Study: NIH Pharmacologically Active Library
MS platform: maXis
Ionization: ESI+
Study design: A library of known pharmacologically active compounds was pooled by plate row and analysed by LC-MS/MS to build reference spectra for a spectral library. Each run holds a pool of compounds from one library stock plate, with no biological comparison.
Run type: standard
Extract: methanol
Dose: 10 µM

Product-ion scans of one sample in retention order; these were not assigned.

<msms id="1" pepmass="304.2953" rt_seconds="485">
<mz_array>91.054 91.994 103.898 148.112 159.090 174.915 175.131 185.118 212.236 213.235 220.854 245.120 249.138 252.065 261.132 274.156 285.136 302.248</mz_array>
<intensity_array>29 16 15 17 18 23 19 15 100 37 16 18 20 18 15 16 16 18</intensity_array>
</msms>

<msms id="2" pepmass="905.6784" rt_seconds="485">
<mz_array>213.096 356.145 391.277 536.350 537.392 538.400 539.392 903.609</mz_array>
<intensity_array>3 3 8 3 100 39 14 4</intensity_array>
</msms>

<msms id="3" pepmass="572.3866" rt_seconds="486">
<mz_array>174.126 175.113 202.120 203.127 220.133 230.117 231.124 248.128 266.137 288.117 348.141 400.245 401.247 460.263 461.268 512.369 513.375 572.389</mz_array>
<intensity_array>11 7 27 10 6 6 7 38 20 11 17 19 9 31 17 25 11 100</intensity_array>
</msms>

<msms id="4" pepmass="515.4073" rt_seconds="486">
<mz_array>79.029 104.998 115.019 133.031 134.047 138.047 143.014 144.017 161.022 212.095 235.051 236.055 287.167 291.114 347.174 348.175 512.518 513.415</mz_array>
<intensity_array>8 19 57 15 8 7 100 9 10 8 31 16 7 25 30 8 9 9</intensity_array>
</msms>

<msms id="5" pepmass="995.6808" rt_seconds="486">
<mz_array>481.281 537.393 538.396 539.395</mz_array>
<intensity_array>6 100 32 10</intensity_array>
</msms>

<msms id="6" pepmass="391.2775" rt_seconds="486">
<mz_array>67.005 109.103 145.102 149.024 150.027 160.040 183.119 191.181 228.178 231.186 233.212 257.226 270.190 291.181 305.144 333.194 333.234 389.242</mz_array>
<intensity_array>19 20 22 100 35 22 24 24 24 23 20 20 19 19 24 20 20 36</intensity_array>
</msms>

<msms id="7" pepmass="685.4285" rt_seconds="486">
<mz_array>179.077 211.105 227.157 239.097 260.239 281.049 341.022 357.228 363.250 413.259 497.294 500.370 537.382 600.531 682.468 683.416 683.451 685.432</mz_array>
<intensity_array>6 5 8 8 5 9 6 6 7 5 5 6 12 6 7 9 7 100</intensity_array>
</msms>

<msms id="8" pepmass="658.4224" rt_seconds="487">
<mz_array>157.118 197.069 199.121 200.116 201.121 263.983 332.126 345.173 375.216 441.771 551.335 595.401 598.409 599.400 654.767 656.403 656.551 658.428</mz_array>
<intensity_array>46 44 64 45 65 43 46 52 42 46 57 43 100 59 42 44 98 85</intensity_array>
</msms>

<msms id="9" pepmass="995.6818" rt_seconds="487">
<mz_array>481.284 537.395 538.397 539.397 540.399</mz_array>
<intensity_array>7 100 28 10 3</intensity_array>
</msms>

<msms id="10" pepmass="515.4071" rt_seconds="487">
<mz_array>50.053 74.106 80.026 115.020 141.013 143.017 144.018 161.029 171.121 235.054 285.302 291.109 292.103 331.112 347.176 477.325 512.289 513.401</mz_array>
<intensity_array>14 12 14 21 12 100 24 12 13 49 12 49 14 13 40 14 15 37</intensity_array>
</msms>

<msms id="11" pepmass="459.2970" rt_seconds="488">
<mz_array>119.084 133.106 147.111 159.026 159.973 197.083 198.901 235.051 236.053 273.100 291.114 291.175 292.115 293.129 347.176 348.178 403.238 457.344</mz_array>
<intensity_array>5 6 8 11 6 6 7 100 25 8 67 5 13 11 30 17 6 9</intensity_array>
</msms>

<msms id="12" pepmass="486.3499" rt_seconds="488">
<mz_array>137.933 148.113 166.166 244.087 262.102 263.103 265.063 317.124 321.119 327.846 374.229 375.233 375.282 377.185 405.728 483.282 484.498 486.355</mz_array>
<intensity_array>8 9 8 12 20 8 18 11 14 8 63 23 8 15 7 9 9 100</intensity_array>
</msms>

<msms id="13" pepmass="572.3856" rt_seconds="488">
<mz_array>101.097 118.872 133.091 148.102 177.162 183.947 220.094 221.135 240.963 247.103 251.143 265.112 286.143 455.311 460.272 512.376 530.337 569.477</mz_array>
<intensity_array>65 53 64 55 53 58 61 58 100 64 58 55 55 55 64 65 59 67</intensity_array>
</msms>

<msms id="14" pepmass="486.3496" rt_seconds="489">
<mz_array>107.077 122.096 148.187 214.779 258.003 261.067 265.061 270.259 317.125 321.122 373.195 374.229 375.228 378.195 399.251 433.250 483.351 486.350</mz_array>
<intensity_array>13 11 11 11 12 28 43 13 15 16 10 100 25 11 11 13 13 70</intensity_array>
</msms>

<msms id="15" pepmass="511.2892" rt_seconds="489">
<mz_array>81.116 115.021 133.028 133.106 143.016 149.136 161.009 179.131 263.150 277.980 363.785 398.452 433.892 508.407 508.493 509.251 509.365 511.290</mz_array>
<intensity_array>24 25 25 23 44 24 24 21 22 24 22 21 22 22 30 24 42 100</intensity_array>
</msms>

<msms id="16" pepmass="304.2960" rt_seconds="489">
<mz_array>91.055 144.082 144.941 158.092 164.110 172.115 173.108 174.967 185.113 209.025 212.235 212.272 223.123 242.147 244.112 275.149 278.195 304.293</mz_array>
<intensity_array>40 41 29 29 21 23 23 27 22 24 100 26 25 22 31 28 34 25</intensity_array>
</msms>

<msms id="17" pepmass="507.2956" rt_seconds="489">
<mz_array>107.087 121.101 137.132 158.072 169.063 187.152 201.169 239.158 246.178 309.891 335.162 395.205 407.193 465.295 466.352 488.540 505.332 505.439</mz_array>
<intensity_array>13 15 13 19 18 18 18 14 13 15 13 14 16 14 16 15 100 17</intensity_array>
</msms>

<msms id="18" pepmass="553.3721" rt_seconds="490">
<mz_array>125.099 158.105 191.181 200.104 219.000 243.142 296.329 298.345 313.178 364.142 419.127 465.235 511.293 512.349 550.627 551.349 551.400 551.621</mz_array>
<intensity_array>17 21 23 19 18 17 36 41 43 17 17 17 24 18 100 41 40 41</intensity_array>
</msms>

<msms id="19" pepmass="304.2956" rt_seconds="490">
<mz_array>85.873 91.054 107.071 146.091 149.080 158.105 168.078 172.117 173.085 174.097 197.083 200.107 203.085 211.965 212.237 236.120 247.112 258.130</mz_array>
<intensity_array>41 100 42 37 27 34 27 31 31 37 28 29 36 27 61 28 32 28</intensity_array>
</msms>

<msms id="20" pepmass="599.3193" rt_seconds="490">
<mz_array>95.091 100.919 108.016 108.082 137.118 165.067 181.992 186.091 223.994 242.206 287.258 340.358 425.368 519.462 537.382 596.378 597.504 599.321</mz_array>
<intensity_array>12 11 11 10 12 12 10 10 11 11 10 12 10 11 11 10 15 100</intensity_array>
</msms>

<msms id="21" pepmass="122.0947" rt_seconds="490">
<mz_array>85.025 96.002 103.052 103.957 106.066 106.095 107.072 108.072 122.095</mz_array>
<intensity_array>3 13 27 23 100 17 58 27 87</intensity_array>
</msms>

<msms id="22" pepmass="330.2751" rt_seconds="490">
<mz_array>113.901 120.081 144.092 160.121 174.107 188.103 213.925 230.153 232.172 240.263 244.169 245.170 258.185 274.212 300.230 314.245 315.251 330.278</mz_array>
<intensity_array>5 5 6 5 5 6 5 10 6 5 5 6 10 5 8 51 20 100</intensity_array>
</msms>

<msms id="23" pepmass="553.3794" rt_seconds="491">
<mz_array>46.021 133.099 176.212 180.952 223.069 257.233 286.307 298.349 299.340 313.177 503.460 508.412 512.391 549.232 550.631 550.693 551.400 551.627</mz_array>
<intensity_array>28 27 23 27 29 26 23 35 27 48 23 25 29 23 100 26 59 96</intensity_array>
</msms>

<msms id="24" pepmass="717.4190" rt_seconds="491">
<mz_array>88.066 92.908 137.092 188.085 265.142 307.112 391.191 441.213 494.656 497.277 498.283 537.374 668.761 675.081 706.462 713.960 715.526 717.421</mz_array>
<intensity_array>14 12 12 14 12 12 14 23 13 100 24 13 12 14 14 13 20 19</intensity_array>
</msms>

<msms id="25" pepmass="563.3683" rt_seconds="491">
<mz_array>147.106 150.095 158.062 207.076 212.272 237.122 238.119 299.310 361.072 381.174 389.209 467.375 488.355 540.345 560.885 561.375 561.507 563.376</mz_array>
<intensity_array>13 16 12 14 14 16 13 13 12 12 12 14 14 13 13 32 12 100</intensity_array>
</msms>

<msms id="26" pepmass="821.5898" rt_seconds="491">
<mz_array>109.094 111.127 158.963 178.133 227.201 282.039 286.206 304.981 305.172 555.472 620.374 623.461 678.110 685.448 692.522 785.528 816.651 821.596</mz_array>
<intensity_array>8 11 10 8 13 11 8 9 11 8 8 8 9 13 9 8 8 100</intensity_array>
</msms>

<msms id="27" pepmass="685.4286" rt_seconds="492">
<mz_array>115.075 117.099 149.044 225.043 240.101 266.999 341.011 344.984 359.042 360.021 439.891 497.276 505.378 574.324 601.307 629.370 683.435 685.435</mz_array>
<intensity_array>3 3 5 5 3 3 3 3 3 3 3 3 3 3 3 3 6 100</intensity_array>
</msms>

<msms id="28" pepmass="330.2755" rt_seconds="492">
<mz_array>162.074 202.125 209.126 210.129 230.154 231.156 232.170 236.029 240.262 244.166 245.183 300.233 301.229 314.246 315.183 315.254 316.254 330.278</mz_array>
<intensity_array>4 9 4 4 8 4 5 4 7 5 10 13 5 74 4 26 9 100</intensity_array>
</msms>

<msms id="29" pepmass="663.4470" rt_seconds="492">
<mz_array>311.295 327.073 328.079 345.157 383.141 439.200 440.205 495.261 496.271 551.327 552.328 607.390 608.389 609.379 660.468 661.458 661.488 663.456</mz_array>
<intensity_array>23 20 18 21 43 64 24 100 35 51 20 38 67 17 17 27 23 40</intensity_array>
</msms>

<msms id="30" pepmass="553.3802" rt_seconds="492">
<mz_array>109.104 121.104 140.141 233.017 255.159 291.987 299.344 305.148 313.179 351.898 416.284 501.332 550.515 550.626 551.358 551.411 551.633 551.689</mz_array>
<intensity_array>37 37 33 35 40 42 49 35 100 37 43 33 54 94 63 76 75 37</intensity_array>
</msms>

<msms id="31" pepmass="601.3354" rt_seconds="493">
<mz_array>119.985 127.144 133.095 143.080 186.948 199.105 215.182 265.308 318.237 329.083 345.727 491.487 537.382 559.379 599.316 599.506 599.683 601.340</mz_array>
<intensity_array>2 3 2 2 2 2 2 2 2 3 2 2 3 2 7 2 2 100</intensity_array>
</msms>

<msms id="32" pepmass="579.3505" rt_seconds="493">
<mz_array>170.933 186.170 189.123 240.960 242.181 242.959 317.131 337.092 338.094 338.118 364.286 393.162 449.222 450.232 505.284 506.285 537.403 577.378</mz_array>
<intensity_array>22 26 24 100 21 22 32 60 34 22 25 88 95 57 91 30 23 22</intensity_array>
</msms>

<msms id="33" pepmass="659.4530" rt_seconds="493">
<mz_array>205.101 223.149 264.022 269.143 305.151 327.080 345.160 383.138 403.266 417.265 439.200 495.259 496.268 547.336 551.320 552.332 607.381 659.457</mz_array>
<intensity_array>21 29 22 24 27 28 20 43 24 22 50 100 24 37 75 29 35 56</intensity_array>
</msms>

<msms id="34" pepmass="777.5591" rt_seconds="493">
<mz_array>172.109 176.138 178.085 203.136 251.134 290.163 320.221 330.120 371.244 439.209 441.244 495.265 496.279 545.381 551.305 608.398 641.118 777.565</mz_array>
<intensity_array>6 7 7 6 6 7 6 7 6 11 7 11 9 6 6 6 7 100</intensity_array>
</msms>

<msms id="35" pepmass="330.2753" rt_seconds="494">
<mz_array>104.909 138.096 156.179 162.931 196.773 204.164 214.129 214.986 216.181 224.952 233.181 240.269 241.274 256.263 300.230 314.242 315.252 330.280</mz_array>
<intensity_array>42 46 47 40 37 51 36 37 36 36 38 36 36 39 41 79 84 100</intensity_array>
</msms>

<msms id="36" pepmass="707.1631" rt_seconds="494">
<mz_array>209.031 225.068 226.047 248.152 344.009 345.021 357.070 439.196 495.271 551.327 552.322 574.390 607.379 661.430 688.975 704.532 705.500 707.167</mz_array>
<intensity_array>19 25 21 14 14 16 18 19 15 19 15 15 23 15 18 19 18 100</intensity_array>
</msms>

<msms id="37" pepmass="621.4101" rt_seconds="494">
<mz_array>170.936 200.949 222.947 239.146 240.956 242.959 249.185 269.902 311.310 409.146 410.154 470.323 499.497 511.259 577.339 619.070 619.397 621.414</mz_array>
<intensity_array>16 16 25 17 33 34 17 17 18 24 19 16 17 24 34 18 53 100</intensity_array>
</msms>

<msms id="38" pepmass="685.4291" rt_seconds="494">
<mz_array>79.076 147.068 255.155 281.055 355.061 359.020 360.023 371.168 385.144 440.213 581.323 629.353 659.093 681.447 681.795 683.418 683.452 685.435</mz_array>
<intensity_array>1 1 1 1 1 1 1 1 1 1 1 1 2 1 1 1 1 100</intensity_array>
</msms>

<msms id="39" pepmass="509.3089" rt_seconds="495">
<mz_array>95.087 119.086 123.037 123.112 149.022 231.216 239.180 249.122 267.050 268.240 307.230 360.331 368.706 498.208 503.563 507.261 507.320 509.316</mz_array>
<intensity_array>8 10 8 11 8 8 13 8 8 8 9 8 10 10 9 17 25 100</intensity_array>
</msms>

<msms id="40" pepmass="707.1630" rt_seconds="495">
<mz_array>135.079 149.041 217.145 282.056 283.030 345.014 355.078 357.067 373.938 429.090 447.244 495.262 551.331 569.602 609.381 642.934 705.493 707.163</mz_array>
<intensity_array>13 13 13 13 13 13 17 23 14 13 14 14 20 13 18 13 17 100</intensity_array>
</msms>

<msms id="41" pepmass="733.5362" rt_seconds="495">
<mz_array>117.092 191.104 230.092 246.162 279.924 319.143 381.119 392.246 402.251 490.133 608.346 655.409 681.426 697.102 729.033 730.813 731.533 733.541</mz_array>
<intensity_array>7 6 6 6 6 6 7 8 6 5 7 5 6 6 6 6 6 100</intensity_array>
</msms>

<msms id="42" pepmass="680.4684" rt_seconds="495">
<mz_array>215.060 303.305 340.347 383.143 384.142 439.201 495.263 496.269 551.326 552.326 553.318 607.387 608.387 663.453 664.447 665.430 677.420 678.448</mz_array>
<intensity_array>15 17 15 49 20 43 85 48 100 20 14 60 17 16 15 16 17 13</intensity_array>
</msms>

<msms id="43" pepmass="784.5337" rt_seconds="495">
<mz_array>61.901 106.068 107.072 122.096 123.094 124.085 139.073 183.791 439.213 440.217 495.266 496.270 508.618 551.329 663.446 685.437 756.562 782.562</mz_array>
<intensity_array>5 4 8 100 17 24 4 4 6 6 15 6 4 12 7 6 4 4</intensity_array>
</msms>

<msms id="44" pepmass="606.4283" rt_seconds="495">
<mz_array>122.097 124.084 218.029 221.087 225.050 235.130 276.157 289.106 322.155 336.182 336.192 495.271 496.291 537.429 563.304 566.327 603.406 604.413</mz_array>
<intensity_array>100 36 42 38 41 36 88 36 54 63 43 41 37 39 47 36 56 62</intensity_array>
</msms>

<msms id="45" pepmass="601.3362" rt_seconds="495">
<mz_array>109.102 123.117 125.132 133.097 161.130 199.105 251.178 267.175 301.719 319.148 331.253 349.234 371.214 494.377 562.394 599.376 599.515 601.329</mz_array>
<intensity_array>63 76 70 59 68 61 61 82 61 100 62 68 69 61 63 93 82 68</intensity_array>
</msms>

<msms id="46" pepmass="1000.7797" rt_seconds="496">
<mz_array>383.139 439.203 440.202 495.265 496.268 497.269 551.327 552.330 553.335 607.389 608.393 609.396 663.453 664.455 665.461</mz_array>
<intensity_array>6 31 10 100 32 5 75 22 5 73 28 9 67 31 7</intensity_array>
</msms>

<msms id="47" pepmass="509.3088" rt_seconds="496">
<mz_array>104.968 148.085 155.096 171.119 277.804 285.796 298.873 313.292 357.153 359.179 382.270 382.344 428.222 493.369 493.484 506.336 507.341 509.313</mz_array>
<intensity_array>13 14 12 14 12 12 13 14 11 11 12 14 12 12 12 21 28 100</intensity_array>
</msms>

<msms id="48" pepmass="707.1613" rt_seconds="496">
<mz_array>225.036 283.049 284.025 285.010 302.054 355.068 358.072 360.023 495.268 505.351 551.323 607.386 659.390 663.447 687.465 704.488 705.465 707.166</mz_array>
<intensity_array>9 16 11 10 9 10 10 14 23 9 30 14 9 10 11 10 12 100</intensity_array>
</msms>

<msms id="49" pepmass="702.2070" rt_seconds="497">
<mz_array>149.043 167.057 207.026 223.059 266.025 266.998 268.994 281.049 285.009 299.060 300.058 341.016 355.070 356.070 359.026 360.323 429.082 700.445</mz_array>
<intensity_array>22 25 34 32 27 51 23 32 26 54 24 46 100 83 65 23 21 25</intensity_array>
</msms>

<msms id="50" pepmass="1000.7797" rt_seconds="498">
<mz_array>383.137 439.203 440.203 495.265 496.268 497.272 551.327 552.330 553.329 607.389 608.393 609.395 663.452 664.455 665.454</mz_array>
<intensity_array>5 23 7 100 27 7 76 28 5 64 32 8 60 25 6</intensity_array>
</msms>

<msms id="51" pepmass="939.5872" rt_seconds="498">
<mz_array>219.170 274.176 275.153 276.153 276.268 277.178 278.152 279.151 301.172 471.260 528.309 529.291 637.404 639.426 661.407 662.412 937.578 939.596</mz_array>
<intensity_array>8 5 2 2 2 4 2 4 4 2 3 2 3 4 6 3 3 100</intensity_array>
</msms>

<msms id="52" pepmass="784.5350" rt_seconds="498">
<mz_array>106.063 107.073 108.068 122.096 123.097 124.086 439.201 495.265 496.268 551.321 552.328</mz_array>
<intensity_array>3 7 3 100 8 13 6 8 3 10 4</intensity_array>
</msms>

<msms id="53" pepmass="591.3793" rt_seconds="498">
<mz_array>149.099 169.083 183.100 184.893 213.064 214.077 256.257 378.183 406.265 424.728 479.262 480.260 481.268 488.328 526.266 533.399 589.420 591.383</mz_array>
<intensity_array>20 31 21 31 23 20 20 25 21 23 39 28 36 23 24 24 63 100</intensity_array>
</msms>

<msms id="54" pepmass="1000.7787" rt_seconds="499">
<mz_array>341.268 383.136 384.136 439.203 440.206 495.262 496.265 497.261 551.324 552.327 553.334 607.387 608.388 609.403 663.451 664.455 665.460 666.459</mz_array>
<intensity_array>5 4 4 14 8 100 23 8 63 22 9 85 26 12 68 17 6 4</intensity_array>
</msms>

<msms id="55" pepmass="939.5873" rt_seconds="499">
<mz_array>259.148 265.129 272.185 273.162 274.175 274.214 276.265 277.169 278.153 280.144 611.901 637.444 685.436 686.412 686.459 733.592 937.587 939.595</mz_array>
<intensity_array>11 10 11 10 27 15 23 11 11 10 13 12 17 10 10 10 28 100</intensity_array>
</msms>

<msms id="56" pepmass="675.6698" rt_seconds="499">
<mz_array>148.051 153.124 294.131 321.314 327.080 338.339 363.180 373.106 383.139 421.246 439.198 455.294 495.261 551.247 551.322 607.390 663.454 673.417</mz_array>
<intensity_array>8 9 10 17 13 15 13 8 53 12 56 10 100 8 86 38 13 8</intensity_array>
</msms>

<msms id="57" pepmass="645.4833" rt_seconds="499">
<mz_array>288.731 306.139 369.218 371.246 376.123 453.325 468.370 497.289 521.664 521.787 555.580 575.469 577.375 591.449 642.908 642.959 643.388 645.484</mz_array>
<intensity_array>8 9 8 11 10 9 8 10 9 10 8 9 8 8 19 9 10 100</intensity_array>
</msms>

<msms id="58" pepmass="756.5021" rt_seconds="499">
<mz_array>49.914 94.065 228.187 293.178 384.308 408.229 439.198 439.273 519.140 561.842 648.428 685.431 685.509 686.432 687.446 691.419 713.350 740.747</mz_array>
<intensity_array>14 100 13 15 12 14 20 15 12 14 26 71 20 60 24 15 13 16</intensity_array>
</msms>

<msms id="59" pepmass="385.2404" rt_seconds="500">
<mz_array>102.014 118.967 119.089 131.066 132.996 160.994 161.993 174.086 185.137 230.150 244.186 273.116 297.206 308.089 326.128 356.292 371.311 382.336</mz_array>
<intensity_array>39 22 20 22 20 100 22 20 21 19 20 47 21 20 20 24 48 20</intensity_array>
</msms>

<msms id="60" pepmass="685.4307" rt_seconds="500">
<mz_array>497.279 685.435</mz_array>
<intensity_array>1 100</intensity_array>
</msms>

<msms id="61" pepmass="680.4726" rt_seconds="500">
<mz_array>251.042 307.106 327.075 328.086 383.140 384.143 439.202 440.206 441.210 495.264 496.264 497.273 551.325 552.327 607.390 608.392 663.454 677.458</mz_array>
<intensity_array>7 5 12 6 39 11 82 22 8 100 47 9 63 31 41 23 12 6</intensity_array>
</msms>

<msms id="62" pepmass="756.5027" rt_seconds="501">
<mz_array>94.065 98.064 117.092 260.162 266.103 424.753 439.207 495.264 607.396 622.458 685.431 686.436 687.443 688.449 691.428 699.996 721.470 736.131</mz_array>
<intensity_array>84 14 15 16 14 16 22 23 14 17 82 100 38 16 19 16 16 16</intensity_array>
</msms>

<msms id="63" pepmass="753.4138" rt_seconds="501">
<mz_array>90.064 94.064 249.166 280.251 383.139 551.326 607.384 647.420 685.432 686.442 687.432 706.351 709.375 710.365 711.365 720.503 750.154 751.498</mz_array>
<intensity_array>12 32 11 11 12 14 11 18 100 55 21 15 28 19 14 12 13 16</intensity_array>
</msms>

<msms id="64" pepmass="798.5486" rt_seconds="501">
<mz_array>88.912 107.072 108.064 133.075 134.094 136.020 136.112 137.110 439.197 466.319 467.316 495.265 552.342 569.383 607.391 632.384 782.574 795.545</mz_array>
<intensity_array>9 14 9 19 14 17 100 60 18 9 9 17 11 9 9 9 10 19</intensity_array>
</msms>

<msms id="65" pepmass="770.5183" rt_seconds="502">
<mz_array>82.899 108.080 109.075 110.076 111.093 286.159 495.270 496.255 551.331 607.363 608.392 663.447 685.430 686.436 687.425 717.151 726.383 727.367</mz_array>
<intensity_array>7 100 52 9 6 6 16 8 9 7 8 8 14 13 9 7 7 6</intensity_array>
</msms>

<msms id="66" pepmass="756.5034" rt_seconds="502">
<mz_array>94.066 259.148 292.174 424.769 495.239 495.249 552.315 648.396 685.435 686.303 686.433 687.434 691.428 691.902 711.374 739.253 754.030 754.513</mz_array>
<intensity_array>100 22 17 17 26 18 18 18 71 23 96 30 26 29 19 18 18 25</intensity_array>
</msms>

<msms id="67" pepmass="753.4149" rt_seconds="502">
<mz_array>94.064 95.065 132.089 225.176 440.212 487.313 607.389 647.424 685.428 686.437 687.435 691.925 692.405 709.371 710.384 711.382 750.499 751.516</mz_array>
<intensity_array>56 8 8 8 8 8 10 9 100 49 16 8 10 16 8 29 9 7</intensity_array>
</msms>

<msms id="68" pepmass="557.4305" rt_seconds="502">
<mz_array>116.050 138.947 160.118 166.082 191.091 227.037 241.182 299.152 347.243 356.341 442.391 493.302 523.179 554.877 555.460 555.547 555.876 557.431</mz_array>
<intensity_array>11 12 11 11 12 15 17 10 13 11 13 12 12 11 16 10 13 100</intensity_array>
</msms>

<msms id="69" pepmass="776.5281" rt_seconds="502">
<mz_array>109.085 114.087 116.111 306.101 383.135 439.197 440.204 495.267 496.276 497.274 551.326 552.338 552.354 607.383 663.456 664.466 714.493 774.487</mz_array>
<intensity_array>37 35 48 34 37 71 38 100 43 35 49 54 38 74 38 39 34 36</intensity_array>
</msms>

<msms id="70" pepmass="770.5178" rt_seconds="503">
<mz_array>108.080 109.079 122.099 160.118 199.142 316.156 383.140 430.214 439.206 495.264 547.019 551.321 552.346 607.401 685.435 687.440 727.379 728.380</mz_array>
<intensity_array>100 17 6 5 7 5 8 6 6 14 5 7 5 6 22 7 9 10</intensity_array>
</msms>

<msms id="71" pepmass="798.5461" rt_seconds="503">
<mz_array>96.119 107.073 120.081 134.097 136.017 136.112 137.108 138.020 138.104 140.107 439.195 495.260 496.273 551.313 552.338 795.547 796.510 796.559</mz_array>
<intensity_array>4 5 6 7 4 100 29 5 11 6 6 5 4 7 4 7 5 4</intensity_array>
</msms>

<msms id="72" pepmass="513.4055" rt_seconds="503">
<mz_array>106.062 139.040 212.144 225.131 229.199 247.238 286.095 288.126 305.200 332.830 363.788 372.780 406.779 408.764 461.426 468.133 511.359 513.407</mz_array>
<intensity_array>13 15 14 12 15 17 17 14 14 14 14 15 13 15 15 12 16 100</intensity_array>
</msms>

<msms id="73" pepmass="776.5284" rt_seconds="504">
<mz_array>109.076 110.097 114.092 117.118 288.156 334.162 439.201 445.272 446.280 495.262 496.262 551.322 552.323 597.307 607.387 608.394 773.511 774.515</mz_array>
<intensity_array>39 24 61 25 25 34 58 25 23 100 54 98 46 27 100 57 27 42</intensity_array>
</msms>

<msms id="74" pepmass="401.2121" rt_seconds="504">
<mz_array>91.051 147.115 219.997 235.027 248.008 260.104 264.058 264.103 271.108 278.075 292.089 326.143 344.655 352.671 353.176 354.187 354.682 364.130</mz_array>
<intensity_array>38 69 35 33 34 42 38 54 54 100 43 35 42 39 39 38 45 37</intensity_array>
</msms>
